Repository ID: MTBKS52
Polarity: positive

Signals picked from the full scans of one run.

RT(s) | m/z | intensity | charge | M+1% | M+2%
36 | 158.967 | 6.8e1 | - | - | -
42 | 110.003 | 7.1e2 | - | - | -
42 | 111.013 | 2.4e2 | - | - | -
42 | 112.009 | 2.2e2 | - | - | -
42 | 225.994 | 1.2e2 | - | - | -
42 | 224.995 | 1.2e2 | - | - | -
42 | 128.023 | 1.1e2 | - | - | -
42 | 183.969 | 1.1e2 | - | - | -
42 | 410.924 | 6.1e1 | - | - | -
43 | 223.993 | 3.2e2 | - | - | -
43 | 182.966 | 2.4e2 | - | - | -
43 | 200.978 | 2.0e2 | - | - | -
43 | 140.965 | 1.6e2 | - | - | -
43 | 254.948 | 1.2e2 | - | - | -
43 | 638.887 | 1.2e2 | - | - | -
43 | 114.990 | 1.1e2 | - | - | -
43 | 184.966 | 9.7e1 | 1 | 15 | -
43 | 151.038 | 9.7e1 | - | - | -
43 | 382.930 | 9.6e1 | - | - | -
43 | 268.954 | 9.5e1 | - | - | -
43 | 413.885 | 9.4e1 | - | - | -
43 | 128.021 | 9.3e1 | - | - | -
43 | 639.890 | 9.1e1 | - | - | -
43 | 384.932 | 8.1e1 | - | - | -
43 | 201.979 | 7.1e1 | - | - | -
43 | 671.837 | 6.9e1 | - | - | -
43 | 112.970 | 6.2e1 | - | - | -
43 | 669.843 | 5.9e1 | - | - | -
43 | 526.905 | 5.3e1 | - | - | -
43 | 270.951 | 5.2e1 | - | - | -
43 | 213.922 | 1.3e2 | - | - | -
43 | 214.920 | 6.2e1 | - | - | -
43 | 255.944 | 5.6e1 | - | - | -
46 | 780.654 | 9.0e1 | - | - | -
46 | 190.918 | 8.4e1 | - | - | -
47 | 526.763 | 3.9e2 | - | - | -
47 | 778.651 | 1.4e2 | - | - | -
47 | 862.611 | 1.4e2 | - | - | -
47 | 1216.430 | 1.2e2 | - | - | -
47 | 444.800 | 1.2e2 | - | - | -
47 | 864.605 | 1.2e2 | - | - | -
47 | 1214.440 | 1.0e2 | - | - | -
47 | 696.685 | 1.0e2 | - | - | -
47 | 1114.490 | 9.5e1 | - | - | -
47 | 376.812 | 9.4e1 | - | - | -
47 | 1040.516 | 8.6e1 | - | - | -
47 | 1123.482 | 8.5e1 | - | - | -
47 | 1368.382 | 8.5e1 | - | - | -
47 | 1081.503 | 7.9e1 | - | - | -
47 | 1384.362 | 7.9e1 | - | - | -
47 | 1452.346 | 7.2e1 | - | - | -
47 | 1207.447 | 6.7e1 | - | - | -
47 | 1073.507 | 5.5e1 | - | - | -
47 | 1366.371 | 5.2e1 | - | - | -
47 | 206.884 | 1.7e3 | - | - | -
47 | 542.733 | 1.7e3 | 1 | 8 | 50
47 | 458.771 | 1.2e3 | - | - | -
47 | 292.850 | 1.1e3 | - | - | -
47 | 122.924 | 1.0e3 | - | - | -
47 | 208.889 | 5.7e2 | - | - | -
47 | 460.773 | 5.6e2 | - | - | -
47 | 626.698 | 3.1e2 | - | - | -
47 | 710.661 | 2.8e2 | - | - | -
47 | 794.625 | 2.7e2 | - | - | -
47 | 442.800 | 2.7e2 | - | - | -
47 | 374.815 | 2.6e2 | - | - | -
47 | 878.583 | 2.4e2 | - | - | -
47 | 880.589 | 2.3e2 | 1 | 19 | -
47 | 796.621 | 2.1e2 | - | - | -
47 | 1046.510 | 2.0e2 | 1 | 50 | 100
47 | 712.658 | 2.0e2 | - | - | -
47 | 628.699 | 2.0e2 | - | - | -
47 | 528.762 | 1.8e2 | - | - | -
47 | 1132.471 | 1.7e2 | 1 | 48 | 58
47 | 291.857 | 1.4e2 | - | - | -
47 | 462.776 | 1.2e2 | - | - | -
47 | 948.573 | 1.2e2 | - | - | -
47 | 1030.534 | 1.1e2 | 1 | 51 | -
47 | 966.545 | 1.1e2 | - | - | -
47 | 358.841 | 9.1e1 | - | - | -
47 | 1284.420 | 8.6e1 | - | - | -
47 | 1468.313 | 8.4e1 | - | - | -
47 | 963.542 | 8.4e1 | - | - | -
47 | 459.783 | 8.3e1 | - | - | -
47 | 1166.470 | 7.9e1 | - | - | -
47 | 998.534 | 7.9e1 | - | - | -
47 | 955.561 | 7.7e1 | - | - | -
47 | 1218.423 | 7.4e1 | - | - | -
47 | 1198.461 | 7.4e1 | - | - | -
47 | 1292.406 | 7.2e1 | - | - | -
47 | 714.662 | 6.6e1 | - | - | -
47 | 1165.458 | 6.5e1 | - | - | -
47 | 1215.426 | 6.4e1 | - | - | -
47 | 1376.366 | 6.2e1 | - | - | -
47 | 1334.388 | 5.8e1 | - | - | -
47 | 1206.438 | 5.2e1 | - | - | -
48 | 124.927 | 2.1e2 | - | - | -
48 | 548.708 | 1.0e2 | - | - | -
48 | 210.890 | 5.5e1 | - | - | -
48 | 1126.474 | 5.4e1 | - | - | -
